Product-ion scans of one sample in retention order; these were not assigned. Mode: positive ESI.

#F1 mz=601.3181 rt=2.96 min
ms2 <- data.frame(mz = c(601.319, 513.233, 423.504, 397.185, 385.207, 376.187, 357.208, 346.160, 257.168, 256.169, 243.218, 229.119, 218.121, 217.119),
  intensity = c(46, 10, 10, 10, 37, 10, 14, 22, 12, 14, 11, 13, 11, 100))

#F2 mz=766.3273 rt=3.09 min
ms2 <- data.frame(mz = c(766.319, 748.331, 647.268, 534.188, 516.177, 461.205, 433.138, 403.145, 387.129, 385.152, 328.166, 302.099, 233.085, 215.138),
  intensity = c(100, 29, 50, 46, 31, 29, 36, 26, 38, 27, 33, 36, 26, 40))

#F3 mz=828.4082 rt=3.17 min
ms2 <- data.frame(mz = c(828.408, 681.369, 588.277, 587.262, 582.340, 489.202, 488.199, 471.172, 390.420, 374.124, 341.211, 276.120, 242.150, 112.060),
  intensity = c(58, 10, 11, 13, 8, 42, 100, 19, 8, 14, 20, 10, 25, 10))

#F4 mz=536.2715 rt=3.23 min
ms2 <- data.frame(mz = c(403.232, 358.168, 344.197, 285.168, 284.162, 253.116, 235.107, 197.128, 197.104, 185.092, 169.132, 157.096, 120.082, 110.066),
  intensity = c(22, 20, 23, 21, 94, 26, 22, 32, 21, 100, 33, 91, 30, 23))

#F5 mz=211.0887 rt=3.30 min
ms2 <- data.frame(mz = c(211.087, 198.072, 197.072, 196.103, 196.064, 193.086, 183.095, 181.075, 180.074, 179.059, 169.072, 168.068, 167.134, 93.046),
  intensity = c(27, 10, 22, 11, 30, 10, 19, 17, 13, 12, 13, 100, 10, 10))

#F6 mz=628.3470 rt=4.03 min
ms2 <- data.frame(mz = c(415.221, 414.214, 386.221, 349.178, 287.159, 282.170, 268.130, 259.169, 258.163, 228.135, 221.188, 159.092, 130.066, 129.102),
  intensity = c(26, 79, 18, 18, 17, 17, 22, 26, 29, 58, 17, 100, 19, 17))

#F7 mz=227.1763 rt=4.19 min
ms2 <- data.frame(mz = c(195.095, 181.065, 180.062, 179.091, 179.060, 174.064, 154.058, 153.041, 152.073, 152.050, 136.935, 128.047, 126.039, 118.942),
  intensity = c(11, 11, 39, 12, 100, 13, 12, 11, 11, 16, 12, 11, 17, 11))

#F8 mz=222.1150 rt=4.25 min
ms2 <- data.frame(mz = c(207.057, 181.079, 180.062, 179.060, 178.058, 168.074, 153.053, 152.052, 150.086, 149.102, 133.011, 130.040, 124.076, 90.903),
  intensity = c(8, 14, 13, 100, 6, 8, 16, 14, 6, 6, 6, 15, 7, 6))

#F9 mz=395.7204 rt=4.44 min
ms2 <- data.frame(mz = c(393.224, 326.173, 260.084, 230.116, 229.107, 213.087, 206.061, 193.020, 185.092, 173.129, 158.091, 150.069, 141.064, 120.083),
  intensity = c(19, 31, 19, 22, 14, 100, 14, 18, 21, 60, 15, 14, 17, 17))

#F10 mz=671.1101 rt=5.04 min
ms2 <- data.frame(mz = c(510.281, 488.299, 351.034, 349.049, 348.052, 347.050, 288.980, 269.070, 247.006, 246.004, 233.141, 140.065, 133.085, 125.073),
  intensity = c(6, 8, 5, 17, 23, 100, 5, 11, 10, 19, 6, 5, 6, 6))

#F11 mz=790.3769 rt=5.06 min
ms2 <- data.frame(mz = c(769.259, 764.354, 659.318, 620.175, 510.294, 488.298, 410.918, 328.070, 327.069, 326.073, 325.069, 313.227, 238.796, 172.042),
  intensity = c(11, 8, 8, 7, 10, 9, 7, 8, 24, 37, 100, 8, 7, 8))

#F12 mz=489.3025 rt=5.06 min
ms2 <- data.frame(mz = c(489.304, 487.146, 470.288, 433.243, 414.264, 413.265, 409.372, 329.089, 260.169, 246.154, 187.098, 166.103, 145.099, 144.081),
  intensity = c(100, 22, 23, 18, 20, 36, 15, 15, 14, 19, 16, 16, 17, 19))

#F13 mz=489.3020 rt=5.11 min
ms2 <- data.frame(mz = c(489.302, 470.286, 443.222, 414.274, 413.265, 394.274, 339.257, 244.172, 243.187, 227.194, 181.113, 159.097, 149.060, 98.979),
  intensity = c(100, 49, 12, 15, 58, 17, 14, 19, 14, 12, 13, 12, 11, 11))

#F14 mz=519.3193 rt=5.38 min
ms2 <- data.frame(mz = c(371.062, 305.093, 279.147, 262.179, 261.167, 260.229, 260.166, 224.014, 180.894, 156.951, 143.064, 136.928, 105.074, 96.077),
  intensity = c(12, 21, 13, 14, 17, 12, 100, 13, 14, 12, 13, 17, 14, 14))

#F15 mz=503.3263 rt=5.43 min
ms2 <- data.frame(mz = c(389.242, 261.211, 261.168, 260.164, 246.179, 245.171, 244.171, 243.158, 242.148, 219.138, 215.180, 160.096, 159.071, 147.116),
  intensity = c(13, 14, 23, 97, 15, 16, 100, 15, 13, 15, 13, 13, 14, 16))

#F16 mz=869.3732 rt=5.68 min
ms2 <- data.frame(mz = c(605.551, 590.177, 576.766, 527.312, 502.964, 499.866, 455.160, 454.172, 453.166, 438.201, 437.242, 437.194, 357.139, 140.068),
  intensity = c(15, 15, 13, 11, 11, 15, 12, 19, 26, 16, 12, 100, 11, 13))

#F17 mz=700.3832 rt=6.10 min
ms2 <- data.frame(mz = c(437.196, 432.969, 378.968, 289.201, 288.195, 287.183, 286.180, 284.197, 203.002, 184.075, 169.121, 164.932, 149.126, 143.104),
  intensity = c(4, 4, 4, 6, 22, 17, 100, 3, 4, 4, 4, 4, 3, 3))

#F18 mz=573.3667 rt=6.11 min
ms2 <- data.frame(mz = c(437.192, 337.271, 299.305, 289.201, 288.196, 287.183, 286.216, 286.179, 275.165, 272.871, 248.050, 200.092, 164.923, 132.066),
  intensity = c(13, 8, 7, 8, 33, 48, 7, 100, 7, 8, 7, 8, 9, 7))

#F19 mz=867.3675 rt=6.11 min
ms2 <- data.frame(mz = c(671.093, 645.016, 552.720, 472.996, 456.154, 455.164, 454.168, 453.166, 453.072, 438.196, 295.192, 282.140, 278.860, 207.997),
  intensity = c(12, 12, 18, 12, 12, 27, 29, 100, 14, 22, 18, 12, 13, 12))

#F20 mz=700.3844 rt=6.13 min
ms2 <- data.frame(mz = c(543.232, 449.230, 438.198, 437.193, 415.277, 289.200, 288.196, 287.224, 287.185, 286.181, 213.161, 133.087, 119.081, 50.995),
  intensity = c(5, 5, 5, 6, 5, 8, 37, 5, 21, 100, 5, 5, 4, 6))

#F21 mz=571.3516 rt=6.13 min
ms2 <- data.frame(mz = c(437.269, 437.200, 288.273, 288.196, 287.185, 286.180, 282.287, 272.203, 270.184, 260.866, 233.095, 162.056, 145.102, 143.071),
  intensity = c(11, 25, 14, 100, 36, 100, 16, 14, 27, 11, 11, 11, 13, 12))

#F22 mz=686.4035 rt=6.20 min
ms2 <- data.frame(mz = c(535.638, 439.200, 438.198, 437.193, 407.142, 273.204, 272.201, 271.891, 271.190, 270.326, 270.185, 258.266, 225.015, 214.126),
  intensity = c(3, 4, 9, 19, 3, 12, 100, 3, 14, 3, 67, 3, 3, 3))

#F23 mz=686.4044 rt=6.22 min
ms2 <- data.frame(mz = c(684.324, 683.319, 440.201, 438.197, 437.197, 274.209, 273.207, 272.319, 272.245, 272.201, 271.188, 270.187, 269.891, 216.187),
  intensity = c(28, 23, 15, 9, 28, 11, 38, 7, 11, 100, 12, 55, 7, 8))

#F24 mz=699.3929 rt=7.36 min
ms2 <- data.frame(mz = c(699.393, 604.416, 553.339, 503.248, 425.262, 419.192, 408.284, 407.278, 316.113, 315.105, 184.075, 169.055, 153.130, 135.120),
  intensity = c(100, 10, 21, 15, 9, 13, 24, 52, 13, 21, 33, 14, 13, 10))

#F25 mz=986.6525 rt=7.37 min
ms2 <- data.frame(mz = c(527.315, 504.384, 504.304, 485.316, 483.328, 482.325, 465.334, 464.316, 434.946, 421.281, 342.314, 341.306, 216.062, 182.147),
  intensity = c(14, 13, 36, 17, 86, 100, 17, 30, 17, 20, 27, 26, 13, 14))

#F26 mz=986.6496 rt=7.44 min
ms2 <- data.frame(mz = c(546.352, 527.320, 505.312, 504.307, 484.327, 483.330, 482.325, 482.062, 465.323, 464.314, 342.308, 341.306, 247.812, 133.089),
  intensity = c(6, 5, 15, 24, 9, 27, 100, 6, 5, 16, 5, 35, 5, 4))

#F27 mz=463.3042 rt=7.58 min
ms2 <- data.frame(mz = c(463.304, 409.803, 397.280, 327.188, 315.151, 294.324, 293.216, 243.923, 237.150, 223.081, 189.058, 187.136, 151.990, 151.111),
  intensity = c(100, 17, 14, 18, 14, 14, 13, 14, 15, 15, 15, 15, 13, 14))

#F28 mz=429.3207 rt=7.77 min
ms2 <- data.frame(mz = c(429.319, 397.332, 357.281, 354.330, 345.185, 325.333, 324.330, 256.080, 226.024, 210.154, 159.132, 132.099, 123.126, 107.089),
  intensity = c(100, 11, 10, 10, 11, 10, 23, 11, 15, 11, 12, 14, 11, 15))

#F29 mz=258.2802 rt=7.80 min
ms2 <- data.frame(mz = c(214.123, 189.077, 188.071, 176.067, 175.064, 174.055, 159.067, 158.093, 148.070, 147.068, 146.088, 146.062, 126.981, 118.064),
  intensity = c(4, 19, 25, 8, 100, 6, 6, 5, 5, 25, 5, 27, 5, 10))

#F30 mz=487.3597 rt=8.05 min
ms2 <- data.frame(mz = c(487.358, 376.187, 339.202, 287.251, 252.169, 215.224, 206.195, 199.017, 184.073, 177.127, 137.063, 133.082, 122.100, 112.083),
  intensity = c(100, 11, 12, 11, 10, 11, 10, 11, 11, 9, 10, 9, 12, 10))

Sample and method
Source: Pseudomonas aeruginosa
Mass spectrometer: maXis
Strain: PACF09
Treatment: no bicarbonate (control)
Dataset: Bicarbonate and Pseudomonas 3D
Keywords: 3D Microbial culture
